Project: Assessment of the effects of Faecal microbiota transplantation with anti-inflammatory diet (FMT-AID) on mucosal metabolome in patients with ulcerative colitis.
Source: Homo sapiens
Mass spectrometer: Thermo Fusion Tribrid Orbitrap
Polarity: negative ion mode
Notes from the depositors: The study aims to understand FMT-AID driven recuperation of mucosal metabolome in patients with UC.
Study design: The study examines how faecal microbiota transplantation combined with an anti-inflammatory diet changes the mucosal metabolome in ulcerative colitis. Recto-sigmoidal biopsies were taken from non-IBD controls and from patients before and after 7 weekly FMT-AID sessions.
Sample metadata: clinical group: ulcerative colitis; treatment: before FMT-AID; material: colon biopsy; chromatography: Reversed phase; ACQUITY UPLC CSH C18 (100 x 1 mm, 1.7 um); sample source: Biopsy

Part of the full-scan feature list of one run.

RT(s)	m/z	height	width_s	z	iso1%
358	174.0020	1.8e4	123	-	-
358	627.1224	1.3e4	164	-	-
358	342.1673	1.2e4	9	-	-
358	222.9498	1.0e4	7	-	-
358	91.2349	8.1e3	21	-	-
358	324.8824	6.8e3	30	-	-
360	138.0559	5.8e4	11	-	-
360	91.0133	4.5e4	14	-	-
360	402.1785	4.0e4	9	-	-
360	470.2622	3.1e4	9	-	-
360	182.0458	2.6e4	11	-	-
360	281.1121	2.3e4	9	-	-
360	89.0334	1.1e4	169	-	-
360	403.8786	8.3e3	67	-	-
360	175.0975	6.9e3	9	-	-
360	108.0453	6.8e3	12	-	-
362	183.0663	1.0e4	114	-	-
362	208.9342	7.8e3	11	-	-
363	178.9777	5.2e4	329	-	-
363	735.3324	2.2e4	9	-	-
363	119.9468	2.2e4	144	-	-
363	385.8738	1.4e4	211	-	-
363	230.9970	1.2e4	114	-	-
363	303.0625	1.1e4	12	-	-
363	116.9308	1.0e4	34	-	-
363	689.0743	9.1e3	27	-	-
363	174.9603	8.1e3	9	-	-
363	371.1938	7.6e3	12	-	-
363	135.9019	6.9e3	41	-	-
365	289.0654	6.1e4	7	-	-
365	660.2752	1.8e4	7	-	-
365	356.1829	1.2e4	7	-	-
365	113.0606	8.5e3	75	-	-
365	299.9192	8.1e3	83	-	-
365	248.0177	8.0e3	25	-	-
365	394.8914	6.1e3	14	-	-
367	146.9232	3.3e4	12	-	-
367	191.9463	2.8e4	254	-	-
367	529.2629	2.8e4	9	-	-
367	246.8866	2.4e4	229	-	-
367	275.8799	1.9e4	146	-	-
367	189.0769	1.8e4	18	-	-
367	218.9824	1.7e4	252	-	-
367	605.3155	1.5e4	7	-	-
367	222.9487	1.1e4	25	-	-
367	173.5397	1.1e4	14	-	-
367	199.0013	9.7e3	98	-	-
367	428.2878	6.6e3	7	-	-
367	550.0914	5.8e3	16	-	-
369	91.0017	3.3e4	43	-	-
369	220.0649	1.9e4	11	-	-
369	199.0069	1.3e4	204	-	-
369	477.5659	1.1e4	105	-	-
369	390.8745	9.0e3	64	-	-
369	100.9258	8.1e3	21	-	-
369	314.1723	7.7e3	11	-	-
369	218.9635	6.7e3	69	-	-
369	190.9460	6.2e3	25	-	-
369	288.9366	6.0e3	11	-	-
370	181.0506	7.6e4	9	-	-
370	335.8911	5.9e4	199	1	16
370	293.1509	1.7e4	9	-	-
370	136.0403	1.7e4	119	-	-
370	387.2251	1.1e4	7	-	-
370	576.8641	8.4e3	101	-	-
370	174.9604	7.9e3	12	-	-
370	662.1577	7.8e3	39	-	-
370	277.8769	7.3e3	55	-	-
370	497.5689	6.9e3	30	-	-
370	385.8678	5.6e3	43	-	-
372	251.1038	7.0e4	9	-	-
372	315.0988	5.3e4	9	-	-
372	193.9519	1.3e4	204	-	-
372	228.0514	1.2e4	50	-	-
372	211.9181	1.1e4	229	-	-
372	364.1516	9.9e3	12	-	-
372	143.9329	9.5e3	119	-	-
372	85.0293	9.4e3	34	-	-
372	163.9413	8.7e3	32	-	-
372	121.9439	7.5e3	48	-	-
372	171.9469	7.4e3	89	-	-
372	150.9814	7.1e3	37	-	-
372	174.9815	6.9e3	41	-	-
372	320.0626	6.9e3	14	-	-
372	376.0665	6.8e3	14	-	-
372	208.0252	6.0e3	7	-	-
372	180.9125	6.0e3	39	-	-
372	152.0114	5.6e3	14	-	-
374	90.9939	4.8e4	14	-	-
374	166.0509	2.7e4	71	-	-
374	178.0509	2.3e4	18	-	-
374	411.1272	1.9e4	9	-	-
374	240.0515	1.7e4	101	-	-
374	243.9470	1.4e4	165	-	-
374	306.9192	9.8e3	162	-	-
374	268.8686	9.8e3	91	-	-
374	139.0399	9.3e3	225	-	-
374	368.8898	9.2e3	57	-	-
374	136.8916	8.5e3	53	-	-
374	443.8656	8.1e3	107	-	-
